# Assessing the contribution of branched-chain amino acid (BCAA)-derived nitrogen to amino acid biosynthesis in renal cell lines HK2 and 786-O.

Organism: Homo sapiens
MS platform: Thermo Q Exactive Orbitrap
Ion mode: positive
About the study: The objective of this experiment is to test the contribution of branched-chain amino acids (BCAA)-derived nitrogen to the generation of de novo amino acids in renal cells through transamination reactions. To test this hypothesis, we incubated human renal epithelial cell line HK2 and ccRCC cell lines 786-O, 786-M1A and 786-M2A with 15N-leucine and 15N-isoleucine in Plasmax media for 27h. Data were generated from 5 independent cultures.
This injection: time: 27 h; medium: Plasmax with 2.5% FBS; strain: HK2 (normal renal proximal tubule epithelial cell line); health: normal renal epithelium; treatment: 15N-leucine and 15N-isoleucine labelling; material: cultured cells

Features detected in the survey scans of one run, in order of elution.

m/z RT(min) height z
730.738 17.71 2.2e5 -
270.899 17.71 2.0e5 -
352.982 17.71 1.4e5 -
434.829 17.73 9.5e5 -
478.792 17.73 9.3e5 -
456.811 17.73 8.1e5 -
518.811 17.73 6.2e5 -
664.792 17.73 6.2e5 -
358.852 17.73 4.5e5 -
748.774 17.73 4.0e5 -
646.755 17.73 3.9e5 -
374.826 17.73 3.1e5 -
708.755 17.73 2.5e5 -
624.748 17.73 2.2e5 -
452.813 17.73 2.0e5 -
690.719 17.73 1.9e5 -
430.821 17.73 1.7e5 -
480.791 17.73 1.7e5 -
390.865 17.73 1.6e5 -
412.847 17.75 9.8e5 -
558.829 17.75 9.1e5 -
496.829 17.75 8.7e5 -
580.810 17.75 7.7e5 -
602.792 17.75 4.5e5 -
540.793 17.75 3.8e5 -
324.859 17.75 3.8e5 -
352.844 17.75 2.9e5 -
596.784 17.75 2.5e5 -
600.729 17.75 2.4e5 -
668.737 17.75 2.3e5 -
242.877 17.75 2.2e5 -
474.847 17.75 2.1e5 -
346.849 17.75 2.1e5 -
330.863 17.75 1.8e5 -
618.766 17.75 1.6e5 -
582.810 17.75 1.6e5 -
328.865 17.77 1.1e6 -
322.831 17.77 6.8e5 -
144.932 17.77 4.3e5 -
80.953 17.77 4.1e5 -
